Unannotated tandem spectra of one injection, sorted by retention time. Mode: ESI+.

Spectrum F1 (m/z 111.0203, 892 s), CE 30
• 95.1210	88
• 91.2521	100
• 76.1961	87
• 70.6247	85
• 70.6208	79
• 69.1380	96
• 59.4619	95
• 59.3934	91
• 52.0786	87
• 51.3164	83

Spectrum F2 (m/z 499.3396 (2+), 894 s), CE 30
• 666.4279	3
• 499.3387	100
• 384.2350	2
• 177.1118	3
• 141.1640	2
• 133.0859	8
• 117.0909	4
• 101.0597	2
• 97.4275	6
• 97.4206	2
• 89.0599	13
• 87.0441	3
• 85.1014	9
• 71.0861	5

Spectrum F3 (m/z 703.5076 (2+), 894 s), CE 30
• 703.5060	17
• 233.1749	25
• 206.0582	13
• 193.0497	16
• 184.0732	23
• 177.1120	14
• 175.1330	57
• 149.0235	14
• 133.0859	49
• 117.0911	100
• 115.0754	48
• 110.0365	24
• 101.0597	14
• 99.0804	19

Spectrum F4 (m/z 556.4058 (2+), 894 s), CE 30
• 291.2169	19
• 262.1960	10
• 233.1750	45
• 175.1329	45
• 133.0860	12
• 131.0703	43
• 117.0910	100
• 115.0753	39
• 101.0961	10
• 99.0807	15
• 97.4216	16
• 89.0600	23
• 87.0442	41
• 85.1015	13

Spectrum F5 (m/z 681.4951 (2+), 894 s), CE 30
• 1054.7557	10
• 880.6126	10
• 681.5023	14
• 233.1754	25
• 193.0491	16
• 177.1118	16
• 175.1329	54
• 157.1225	14
• 133.0858	36
• 117.0910	100
• 115.0753	38
• 110.0363	13
• 101.0595	12
• 99.0805	14

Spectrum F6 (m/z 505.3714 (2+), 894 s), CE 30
• 819.5776	7
• 760.5332	11
• 703.4987	5
• 291.2152	6
• 233.1743	19
• 203.1266	5
• 175.1328	45
• 157.1228	5
• 117.0910	81
• 115.0754	20
• 101.0596	21
• 99.0806	10
• 97.4229	8
• 87.0442	100

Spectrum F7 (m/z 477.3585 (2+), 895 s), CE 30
• 680.4442	18
• 622.3979	19
• 362.2231	22
• 177.1116	19
• 133.0859	57
• 117.0911	18
• 99.1168	12
• 97.4260	21
• 89.0598	100
• 87.0440	18
• 85.1014	65
• 71.0861	50
• 67.9898	12
• 67.9859	28

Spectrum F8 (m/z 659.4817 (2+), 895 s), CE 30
• 1010.7117	8
• 291.2171	10
• 233.1753	28
• 193.0494	8
• 177.1123	8
• 175.1329	51
• 157.1226	9
• 133.0860	27
• 117.0911	100
• 115.0755	41
• 110.0365	9
• 101.0962	9
• 101.0599	14
• 99.0806	10

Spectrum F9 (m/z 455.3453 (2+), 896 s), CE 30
• 636.4155	19
• 578.3737	9
• 561.3488	10
• 503.3043	13
• 368.2393	8
• 340.2113	12
• 177.1126	19
• 133.0860	53
• 117.0911	24
• 97.4221	18
• 89.0598	100
• 85.1014	51
• 71.0861	54
• 68.0346	38

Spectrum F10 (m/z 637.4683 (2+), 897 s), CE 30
• 966.6837	10
• 908.6459	13
• 233.1752	35
• 193.0498	10
• 175.1332	54
• 157.1231	8
• 133.0862	19
• 117.0911	100
• 115.0754	41
• 110.0362	11
• 101.0961	9
• 101.0599	12
• 99.0806	13
• 89.0598	33

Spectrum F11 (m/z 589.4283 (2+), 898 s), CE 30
• 589.4293	100
• 233.1760	1
• 193.0497	1
• 175.1325	1
• 133.0862	1
• 117.0912	2
• 115.0753	1
• 101.0597	1
• 97.4286	1
• 97.4218	1
• 89.0598	1
• 87.0442	1

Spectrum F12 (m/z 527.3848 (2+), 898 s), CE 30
• 803.4579	6
• 233.1746	9
• 177.1122	7
• 175.1330	15
• 133.0862	13
• 117.0909	25
• 115.0753	19
• 99.0803	6
• 97.4251	30
• 97.0650	6
• 89.0597	24
• 87.0442	100
• 85.1016	16
• 73.0291	7

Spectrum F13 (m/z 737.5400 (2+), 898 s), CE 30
• 325.1284	13
• 281.1028	13
• 237.0758	19
• 233.1749	40
• 206.0570	22
• 193.0499	30
• 177.1124	25
• 175.1331	68
• 157.1225	28
• 149.0236	17
• 133.0862	53
• 117.0911	100
• 115.0754	71
• 110.0363	38

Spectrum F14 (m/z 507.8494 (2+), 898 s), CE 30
• 823.5367	12
• 766.5031	10
• 765.4991	11
• 737.4962	11
• 707.4579	10
• 679.4594	10
• 258.1645	10
• 186.1237	14
• 175.1332	11
• 117.0908	28
• 115.0756	16
• 97.4228	19
• 87.0442	100
• 81.0314	27

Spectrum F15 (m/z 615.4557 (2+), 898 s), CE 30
• 922.6605	10
• 864.6213	9
• 291.2176	7
• 233.1756	19
• 175.1331	50
• 157.1229	8
• 133.0860	21
• 118.0947	7
• 117.0912	100
• 115.0754	28
• 101.0597	20
• 99.0806	12
• 89.0599	28
• 87.0443	28

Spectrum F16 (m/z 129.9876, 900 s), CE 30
• 86.0638	59
• 69.8108	100

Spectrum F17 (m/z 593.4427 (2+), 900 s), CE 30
• 878.6348	14
• 291.2162	9
• 233.1746	35
• 175.1327	46
• 133.0862	8
• 117.0910	100
• 115.0754	38
• 101.0596	29
• 99.0803	8
• 97.4281	10
• 97.4212	9
• 97.0648	8
• 89.0599	14
• 87.0441	23

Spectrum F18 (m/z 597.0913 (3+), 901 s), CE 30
• 1786.2402	14
• 942.6387	16
• 884.5922	21
• 826.5380	34
• 768.5000	22
• 762.4752	14
• 652.4101	21
• 233.1751	53
• 229.6535	17
• 193.0501	18
• 177.1124	32
• 175.1326	100
• 157.1226	14
• 133.0860	92

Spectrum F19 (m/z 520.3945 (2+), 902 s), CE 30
• 349.2590	16
• 291.2173	22
• 262.1967	18
• 233.1751	52
• 204.1538	21
• 175.1329	68
• 157.1226	19
• 117.0911	100
• 115.0755	57
• 108.0858	27
• 101.0963	17
• 99.0804	20
• 97.0646	12
• 87.0443	58

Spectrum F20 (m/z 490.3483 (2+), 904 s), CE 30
• 907.1309	4
• 772.4147	5
• 702.4962	4
• 255.6862	4
• 233.1744	4
• 203.1270	6
• 175.1328	7
• 117.0911	13
• 115.0756	12
• 101.0958	5
• 99.0803	6
• 97.4242	13
• 89.0596	4
• 87.0442	100

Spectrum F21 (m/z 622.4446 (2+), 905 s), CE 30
• 908.6524	8
• 850.6227	6
• 233.1745	11
• 203.1278	8
• 177.1129	10
• 175.1331	20
• 157.1224	7
• 133.0861	9
• 117.0912	35
• 115.0755	19
• 101.0598	15
• 97.4276	13
• 89.0599	20
• 87.0442	100

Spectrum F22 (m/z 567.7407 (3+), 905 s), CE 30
• 1076.1736	14
• 772.2546	13
• 738.4836	12
• 622.4040	22
• 547.3333	25
• 409.8897	13
• 291.2188	12
• 233.1750	45
• 177.1125	31
• 175.1329	67
• 157.1225	20
• 135.4205	12
• 133.0859	100
• 117.0911	84

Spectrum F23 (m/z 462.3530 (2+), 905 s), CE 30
• 772.3619	10
• 734.4854	9
• 177.1125	18
• 133.0861	36
• 117.0911	19
• 102.0678	9
• 97.4286	16
• 97.4223	16
• 89.0599	100
• 87.0444	21
• 85.1013	52
• 73.0653	10
• 71.0861	51
• 67.9865	54

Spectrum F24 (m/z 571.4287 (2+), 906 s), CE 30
• 834.6048	9
• 771.6788	9
• 349.2578	10
• 291.2156	10
• 233.1750	29
• 175.1335	53
• 133.0856	15
• 117.0911	100
• 115.0754	41
• 101.0600	15
• 99.0805	10
• 97.4266	24
• 89.0598	16
• 87.0443	39

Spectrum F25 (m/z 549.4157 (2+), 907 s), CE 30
• 349.2597	10
• 291.2176	16
• 262.1961	14
• 233.1753	32
• 204.1541	11
• 175.1330	49
• 117.0911	100
• 115.0755	30
• 108.0861	11
• 101.0962	10
• 101.0599	33
• 99.0806	12
• 97.4245	14
• 87.0442	23

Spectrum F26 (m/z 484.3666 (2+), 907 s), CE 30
• 752.4954	8
• 694.4586	12
• 636.4156	21
• 578.3732	14
• 561.3506	9
• 177.1118	11
• 141.1638	18
• 133.0859	44
• 117.0911	31
• 99.1169	9
• 89.0598	100
• 87.0442	25
• 85.1015	92
• 71.0861	78

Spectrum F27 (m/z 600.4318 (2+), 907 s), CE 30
• 864.6275	6
• 344.3180	18
• 283.2639	27
• 233.1753	15
• 203.1276	11
• 175.1332	19
• 157.1222	5
• 133.0861	15
• 117.0911	30
• 115.0754	19
• 101.0598	10
• 97.4243	13
• 89.0599	19
• 87.0442	100

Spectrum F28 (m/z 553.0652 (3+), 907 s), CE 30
• 1394.4369	21
• 741.4792	18
• 694.4590	29
• 636.4216	21
• 578.3760	19
• 291.2183	21
• 262.1963	18
• 233.1756	54
• 177.1123	32
• 175.1324	100
• 157.1227	23
• 133.0861	89
• 117.0911	86
• 115.0753	69

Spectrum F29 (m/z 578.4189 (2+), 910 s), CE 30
• 300.2898	12
• 233.1745	9
• 203.1281	7
• 175.1327	14
• 157.1218	4
• 133.0856	5
• 117.0910	27
• 115.0753	11
• 101.0961	5
• 101.0596	7
• 99.0803	5
• 97.4229	8
• 89.0599	12
• 87.0441	100

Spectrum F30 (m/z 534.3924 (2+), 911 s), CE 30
• 818.5679	7
• 458.8593	5
• 291.2179	7
• 233.1753	16
• 175.1329	21
• 157.1226	7
• 133.0859	5
• 117.0910	48
• 115.0755	17
• 101.0598	100
• 99.0807	8
• 97.4264	17
• 89.0600	7
• 87.0442	55

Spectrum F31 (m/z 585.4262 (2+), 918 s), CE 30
• 349.2590	13
• 291.2163	13
• 262.1964	12
• 233.1748	49
• 175.1328	66
• 157.1223	19
• 131.0702	29
• 117.0909	100
• 115.0751	48
• 101.0596	11
• 99.0803	23
• 97.4275	13
• 89.0598	13
• 87.0442	32

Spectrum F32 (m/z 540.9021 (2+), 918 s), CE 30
• 327.2007	14
• 291.2168	15
• 233.1745	56
• 204.1546	20
• 175.1329	73
• 157.1223	14
• 133.0859	19
• 117.0909	100
• 115.0753	52
• 108.0859	17
• 101.0962	18
• 99.0804	20
• 89.0599	20
• 87.0440	36

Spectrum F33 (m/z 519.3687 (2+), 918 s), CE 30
• 519.3737	5
• 291.2184	3
• 261.1694	3
• 233.1749	5
• 203.1286	6
• 175.1331	9
• 117.0911	10
• 115.0754	8
• 101.0958	5
• 99.0804	5
• 97.4275	5
• 97.4210	5
• 88.0477	3
• 87.0442	100

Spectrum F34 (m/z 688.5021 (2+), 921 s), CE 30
• 1010.7188	14
• 894.6385	14
• 355.2654	35
• 291.2154	15
• 233.1742	27
• 175.1330	56
• 157.1225	14
• 133.0858	36
• 119.0857	25
• 117.0911	100
• 115.0754	55
• 101.0595	12
• 97.4267	25
• 97.0649	13

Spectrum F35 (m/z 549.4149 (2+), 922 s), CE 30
• 407.3013	13
• 349.2595	12
• 291.2172	30
• 262.1968	24
• 233.1748	57
• 204.1543	17
• 175.1328	65
• 157.1222	24
• 117.0909	100
• 115.0754	49
• 108.0856	27
• 101.0961	15
• 99.0803	27
• 87.0441	56

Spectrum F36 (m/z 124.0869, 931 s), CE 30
• 119.3629	86
• 106.4882	80
• 101.9362	73
• 97.4257	100
• 90.6759	68
• 62.5573	67
• 62.2818	65
• 50.5042	70

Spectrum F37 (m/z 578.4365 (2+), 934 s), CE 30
• 771.9029	8
• 407.2991	9
• 291.2173	13
• 233.1743	36
• 204.1533	10
• 175.1329	56
• 157.1223	10
• 117.0909	100
• 115.0753	55
• 108.0855	13
• 99.0803	18
• 97.4252	23
• 97.0649	10
• 87.0440	28

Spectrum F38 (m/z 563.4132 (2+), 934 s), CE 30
• 771.5673	7
• 737.1584	8
• 279.1807	8
• 264.6685	8
• 175.1331	27
• 157.1229	13
• 131.6698	7
• 117.0908	50
• 115.0755	42
• 114.6184	7
• 99.0804	9
• 97.4239	19
• 97.0649	12
• 87.0441	100

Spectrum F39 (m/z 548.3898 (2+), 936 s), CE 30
• 453.8297	4
• 345.7914	4
• 264.2686	13
• 233.1765	8
• 203.1272	5
• 175.1324	7
• 157.1213	5
• 117.0909	12
• 115.0751	12
• 99.0802	10
• 97.4277	7
• 97.4215	9
• 87.0442	100
• 76.8841	4

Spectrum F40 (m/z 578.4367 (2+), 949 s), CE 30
• 569.9251	15
• 407.3004	17
• 291.2173	32
• 262.1964	19
• 233.1752	52
• 175.1330	66
• 157.1225	23
• 117.0909	100
• 115.0751	61
• 108.0855	36
• 101.0960	19
• 99.0802	27
• 97.4238	37
• 87.0442	74

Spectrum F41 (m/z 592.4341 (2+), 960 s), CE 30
• 291.2168	8
• 284.7056	7
• 262.1958	5
• 233.1756	22
• 203.1284	5
• 175.1324	23
• 157.1225	14
• 117.0910	43
• 115.0755	21
• 108.0855	8
• 101.0959	9
• 99.0804	9
• 97.4258	17
• 87.0442	100

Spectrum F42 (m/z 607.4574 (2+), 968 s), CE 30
• 771.4894	11
• 320.2369	12
• 291.2164	18
• 233.1758	47
• 175.1328	76
• 157.1224	25
• 117.0910	100
• 115.0751	52
• 108.0853	18
• 101.0957	14
• 99.0802	21
• 97.4274	20
• 97.4210	13
• 87.0440	50

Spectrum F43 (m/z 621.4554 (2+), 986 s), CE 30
• 950.3440	7
• 808.5634	7
• 395.2596	7
• 291.2172	11
• 262.1962	8
• 233.1747	22
• 175.1324	31
• 157.1225	13
• 117.0909	39
• 115.0751	18
• 101.0958	7
• 99.0806	10
• 97.4237	26
• 87.0442	100

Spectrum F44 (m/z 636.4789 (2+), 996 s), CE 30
• 771.5908	8
• 350.2609	9
• 291.2156	14
• 233.1751	38
• 176.1364	7
• 175.1330	53
• 157.1221	17
• 137.1050	8
• 117.0909	100
• 115.0754	50
• 101.0961	12
• 99.0804	15
• 97.4236	28
• 97.0646	11

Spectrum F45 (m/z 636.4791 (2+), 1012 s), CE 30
• 771.4022	19
• 545.0415	16
• 425.3111	18
• 327.2763	14
• 233.1754	36
• 175.1328	56
• 166.1261	15
• 165.6654	14
• 157.1225	25
• 117.0911	100
• 115.0755	49
• 108.0856	22
• 99.0805	16
• 97.4262	71

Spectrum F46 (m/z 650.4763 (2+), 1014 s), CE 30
• 1229.7058	22
• 1163.3632	16
• 650.4792	24
• 291.2190	18
• 233.1749	34
• 175.1332	45
• 159.1378	16
• 157.1224	16
• 122.3222	14
• 117.0910	100
• 115.0753	49
• 99.0802	23
• 97.4286	29
• 97.4213	36

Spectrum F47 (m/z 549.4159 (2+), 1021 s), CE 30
• 691.9231	6
• 541.4062	13
• 540.9036	20
• 199.1258	7
• 177.1127	16
• 133.0860	55
• 124.0807	6
• 102.0674	7
• 97.4279	8
• 97.4216	9
• 97.1013	6
• 89.0597	100
• 87.0442	14
• 85.1014	15

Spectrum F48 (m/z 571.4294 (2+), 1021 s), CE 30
• 611.5623	15
• 563.4194	25
• 562.9174	32
• 428.2588	15
• 227.3721	14
• 197.1876	13
• 192.1529	13
• 138.1249	13
• 136.1234	12
• 133.0859	75
• 102.0671	12
• 89.0598	100
• 87.0664	11
• 85.1013	13

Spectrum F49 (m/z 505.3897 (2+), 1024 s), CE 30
• 772.6125	9
• 497.3777	14
• 496.8775	10
• 362.2242	12
• 221.1391	16
• 177.1130	17
• 133.0856	39
• 102.0677	10
• 97.4285	13
• 97.4217	14
• 89.0597	100
• 85.1013	10
• 73.0288	10
• 71.0861	16

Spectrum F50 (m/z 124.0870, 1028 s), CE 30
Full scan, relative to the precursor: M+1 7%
• 89.8081	87
• 76.7411	86
• 76.1457	81
• 71.2369	88
• 69.7733	90
• 58.9832	100

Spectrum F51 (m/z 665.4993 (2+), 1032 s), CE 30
• 1136.7094	12
• 299.7303	16
• 291.2177	21
• 270.7100	15
• 262.1961	11
• 233.1752	60
• 175.1334	71
• 157.1228	14
• 117.0909	100
• 115.0755	47
• 108.0857	32
• 101.0961	19
• 99.0807	28
• 97.4250	54

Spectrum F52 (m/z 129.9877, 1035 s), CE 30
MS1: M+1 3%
• 79.7091	80
• 79.5237	89
• 79.2016	80
• 74.0049	85
• 72.2562	100
• 71.0253	100

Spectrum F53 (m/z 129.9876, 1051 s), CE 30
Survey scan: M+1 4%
• 125.8059	76
• 125.0106	56
• 97.4253	100
• 68.1149	69
• 64.1435	66
• 58.8294	68

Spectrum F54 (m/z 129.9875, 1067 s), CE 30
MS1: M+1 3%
• 101.2800	100
• 97.8991	97
• 60.6965	96
• 58.6726	99

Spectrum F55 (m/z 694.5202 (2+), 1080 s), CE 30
• 686.0060	12
• 407.2997	12
• 299.7297	11
• 291.2167	24
• 270.7091	12
• 262.1965	14
• 233.1753	49
• 175.1329	66
• 157.1223	22
• 133.0860	16
• 117.0910	100
• 115.0755	44
• 99.0803	17
• 97.4270	15

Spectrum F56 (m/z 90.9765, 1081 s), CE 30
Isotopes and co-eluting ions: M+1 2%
• 69.9938	100
• 68.4227	67
• 68.3283	75

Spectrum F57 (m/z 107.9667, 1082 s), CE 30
• 97.7781	100
• 89.7058	95
• 51.6703	83

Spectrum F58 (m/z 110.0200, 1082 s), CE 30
• 96.0954	64
• 70.0968	100
• 59.2352	56
• 56.8525	57

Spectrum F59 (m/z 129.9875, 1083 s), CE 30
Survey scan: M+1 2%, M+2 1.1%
• 117.6125	57
• 107.2554	56
• 91.9608	58
• 78.8929	66
• 71.2656	60
• 70.0361	100
• 56.5028	75

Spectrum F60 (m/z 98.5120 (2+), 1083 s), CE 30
• 170.6463	19
• 90.9475	18
• 88.1887	19
• 82.0655	28
• 81.0702	100
• 81.0450	59
• 79.0547	34
• 72.9376	38
• 70.0656	25
• 67.4284	20
• 57.9355	33
• 56.9429	35
• 55.0548	23
• 52.8542	18

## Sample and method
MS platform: Thermo Scientific Q Exactive Plus
